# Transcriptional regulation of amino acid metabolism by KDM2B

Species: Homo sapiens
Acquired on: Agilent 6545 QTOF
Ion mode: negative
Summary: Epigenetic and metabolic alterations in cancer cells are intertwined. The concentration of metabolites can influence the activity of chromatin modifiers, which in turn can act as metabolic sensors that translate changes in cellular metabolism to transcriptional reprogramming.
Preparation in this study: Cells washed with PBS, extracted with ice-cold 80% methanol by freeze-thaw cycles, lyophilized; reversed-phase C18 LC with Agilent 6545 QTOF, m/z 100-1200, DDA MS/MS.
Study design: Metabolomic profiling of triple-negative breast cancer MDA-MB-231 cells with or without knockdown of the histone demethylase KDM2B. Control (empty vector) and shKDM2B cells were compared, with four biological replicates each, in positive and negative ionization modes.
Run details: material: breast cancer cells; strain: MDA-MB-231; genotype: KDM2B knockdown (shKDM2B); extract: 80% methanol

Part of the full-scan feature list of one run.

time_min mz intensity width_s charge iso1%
0.09 233.1546 6.6e4 8 1 19
0.20 163.0048 4.9e4 10 - -
0.48 163.0048 4.6e4 19 - -
0.71 219.0315 4.5e4 43 - -
0.72 151.0602 4.0e4 34 - -
0.76 164.9264 7.3e4 39 - -
0.95 206.9720 2.2e5 3 - -
0.95 409.2667 8.1e4 6 1 17
0.96 222.9845 7.3e4 4 - -
0.96 342.1798 5.3e4 5 - -
0.97 644.2755 3.1e5 7 1 25
0.97 352.2094 1.8e5 6 1 13
0.97 626.2655 1.3e5 7 1 33
0.97 174.0445 8.3e4 45 - -
0.97 634.2461 6.2e4 6 1 28
0.97 209.0277 3.6e4 3 - -
0.98 193.0155 4.9e4 4 - -
1.00 138.9197 7.8e4 4 - -
1.00 104.0195 7.0e4 7 - -
1.00 320.8867 6.9e4 5 - -
1.00 122.9507 5.4e4 3 - -
1.00 259.0481 4.8e4 6 - -
1.00 365.8845 4.4e4 4 - -
1.01 278.9074 3.0e5 3 1 19
1.01 178.9479 1.9e5 3 - -
1.01 166.9232 1.7e5 5 - -
1.01 191.9452 6.0e4 5 - -
1.01 210.9492 5.0e4 3 - -
1.01 306.9086 4.3e4 3 - -
1.02 146.9601 3.2e5 4 - -
1.02 516.8977 3.0e5 3 1 43
1.02 234.9770 2.5e5 5 - -
1.02 102.9873 2.5e5 3 - -
1.02 168.8352 2.2e5 3 - -
1.02 532.8754 2.1e5 2 1 27
1.02 198.9220 1.6e5 3 - -
1.02 244.9642 1.5e5 3 - -
1.02 189.9887 1.3e5 3 - -
1.02 154.9317 1.2e5 4 - -
1.02 500.9203 1.1e5 2 - -
1.02 392.8886 1.0e5 3 1 36
1.02 314.8998 9.0e4 3 1 36
1.02 434.8696 8.4e4 3 - -
1.02 276.9538 8.3e4 3 - -
1.02 292.9295 7.8e4 3 - -
1.02 348.9579 7.7e4 3 - -
1.02 376.9097 7.5e4 3 - -
1.02 501.9212 7.4e4 3 - -
1.02 186.9729 7.3e4 4 - -
1.02 156.9287 7.2e4 3 - -
1.02 328.8811 7.0e4 3 - -
1.02 548.8514 6.0e4 3 - -
1.02 390.9343 5.4e4 3 - -
1.02 420.1847 4.5e4 3 - -
1.02 444.8591 4.3e4 2 - -
1.02 308.9061 4.0e4 3 - -
1.02 245.9643 3.9e4 3 - -
1.02 252.9015 3.8e4 3 - -
1.02 442.8613 3.8e4 2 - -
1.02 334.9248 3.7e4 2 - -
1.02 254.8984 3.4e4 3 - -
1.03 372.9020 1.4e5 3 - -
1.03 200.9187 8.4e4 5 - -
1.03 307.1370 3.6e4 3 - -
1.05 308.9808 2.3e5 3 - -
1.05 392.9519 2.0e5 3 - -
1.05 324.9639 1.7e5 3 - -
1.05 240.9938 1.7e5 3 - -
1.05 394.8908 1.4e5 3 - -
1.05 404.8828 9.5e4 3 - -
1.05 140.9792 6.0e4 3 - -
1.06 906.8412 2.9e5 3 - -
1.06 854.8281 2.8e5 3 - -
1.06 374.9072 2.2e5 3 - -
1.06 974.8270 2.2e5 3 - -
1.06 376.9693 2.1e5 3 - -
1.06 744.8611 2.1e5 3 1 37
1.06 442.8946 1.8e5 3 - -
1.06 812.8461 1.7e5 2 - -
1.06 510.8819 1.6e5 3 - -
1.06 444.9571 1.6e5 3 - -
1.06 646.3906 1.3e5 3 - -
1.06 884.8465 1.3e5 3 - -
1.06 585.8891 1.1e5 3 - -
1.06 608.8836 7.0e4 3 - -
1.07 857.8419 3.0e5 3 - -
1.07 925.8281 2.7e5 3 - -
1.07 959.8221 2.7e5 3 - -
1.07 951.8350 2.3e5 3 1 48
1.07 985.8243 2.2e5 3 - -
1.07 611.8941 2.2e5 3 - -
1.07 782.3632 2.2e5 3 - -
1.07 680.3816 2.1e5 3 - -
1.07 729.8520 1.9e5 3 - -
1.07 993.8137 1.9e5 3 - -
1.07 733.3632 1.8e5 3 2 71
1.07 816.3573 1.7e5 3 2 111
1.07 714.3773 1.7e5 3 - -
1.07 722.3646 1.6e5 3 - -
1.07 1019.8165 1.6e5 3 - -
1.07 699.3678 1.6e5 3 2 76
1.07 797.8384 1.6e5 3 - -
1.07 790.3521 1.5e5 3 2 83
1.07 831.8346 1.4e5 5 - -
1.07 858.3412 1.3e5 3 - -
1.07 695.8575 1.2e5 3 - -
1.07 899.8174 1.1e5 3 - -
1.07 869.8371 8.5e4 3 - -
1.07 577.9003 8.2e4 3 - -
1.08 1004.8091 2.9e5 2 - -
1.08 1012.7972 2.4e5 2 - -
1.08 767.3575 2.3e5 2 2 77
1.08 929.3383 2.3e5 3 2 105
1.08 895.3453 2.0e5 3 - -
1.08 665.8745 1.7e5 3 - -
1.08 196.9463 1.6e5 3 - -
1.08 810.8422 1.6e5 3 - -
1.08 892.3320 1.0e5 3 - -
1.08 852.8231 9.1e4 3 - -
1.08 946.8190 8.8e4 3 - -
1.12 172.9403 2.6e5 2 - -
1.14 409.7446 1.7e5 5 - -
1.16 407.7137 2.2e5 3 - -
1.18 694.4800 3.1e5 3 - -
1.18 517.6430 3.1e5 3 - -
1.18 472.6945 2.9e5 3 - -
1.18 492.6555 2.9e5 3 - -
1.18 600.5951 2.9e5 3 - -
1.18 814.3907 2.8e5 3 - -
1.18 778.4575 2.7e5 3 - -
1.18 523.6310 2.6e5 3 - -
1.18 719.4956 2.5e5 3 - -
1.18 525.6315 2.2e5 3 - -
1.18 776.4612 2.1e5 3 - -
1.18 378.7443 2.0e5 3 - -
1.18 716.5113 2.0e5 2 - -
1.18 612.5683 1.9e5 3 - -
1.18 118.9294 1.8e5 4 - -
1.18 613.5979 1.6e5 3 - -
1.18 641.5458 1.6e5 3 - -
1.18 760.4909 1.6e5 4 - -
1.18 351.7615 1.2e5 3 - -
1.19 718.5021 3.2e5 3 - -
1.19 575.6013 3.2e5 3 - -
1.19 590.5699 3.0e5 3 - -
1.19 662.5443 3.0e5 3 - -
1.19 553.6113 2.9e5 3 - -
1.19 499.6778 2.9e5 3 - -
1.19 692.4843 2.8e5 3 - -
1.19 557.6367 2.8e5 3 - -
1.19 591.5677 2.8e5 3 - -
1.19 604.5816 2.6e5 3 - -
1.19 554.6077 2.6e5 3 - -
1.19 531.6139 2.5e5 3 - -
1.19 552.7694 2.5e5 3 - -
1.19 610.5694 2.5e5 3 - -
1.19 736.4663 2.4e5 3 - -
1.19 405.7175 2.4e5 4 - -
1.19 494.6521 2.4e5 3 - -
1.19 474.6526 2.4e5 3 - -
1.19 700.5370 2.3e5 4 - -
1.19 497.6799 2.2e5 5 - -
1.19 749.4745 2.2e5 3 - -
1.19 705.4890 2.2e5 2 - -
1.19 550.6145 2.1e5 3 - -
1.19 647.5298 2.1e5 3 - -
1.19 483.6709 2.1e5 4 - -
1.19 555.6394 2.1e5 4 - -
1.19 721.4919 1.9e5 3 - -
1.19 691.5165 1.8e5 3 - -
1.19 609.5693 1.8e5 3 - -
1.19 658.5529 1.8e5 3 - -
1.19 836.4187 1.8e5 3 - -
1.19 748.4761 1.8e5 3 - -
1.19 425.7116 1.7e5 3 - -
1.19 495.6502 1.7e5 3 - -
1.19 673.5512 1.5e5 3 - -
1.19 387.7146 1.5e5 3 - -
1.19 548.6400 1.5e5 3 - -
1.19 762.4874 1.3e5 3 - -
1.19 788.4346 1.1e5 3 - -
1.20 439.7224 3.2e5 5 - -
1.20 428.7307 2.8e5 4 - -
1.20 411.7410 2.5e5 4 - -
1.20 622.7404 2.3e5 3 - -
1.20 367.7524 2.3e5 5 - -
1.20 449.8707 2.0e5 3 - -
1.20 238.8628 2.0e5 5 - -
1.20 297.8831 1.9e5 3 - -
1.20 173.1036 1.7e5 3 - -
1.20 509.8258 1.6e5 3 - -
1.20 496.6816 1.4e5 4 - -
1.20 357.8394 1.4e5 4 - -
1.20 507.6653 1.2e5 5 - -
1.20 376.7384 8.3e4 4 - -
1.21 333.9526 3.2e5 4 - -
1.21 341.9034 3.2e5 3 - -
1.21 335.9501 3.0e5 5 - -
1.21 183.0349 2.8e5 3 - -
1.21 183.9620 2.7e5 5 - -
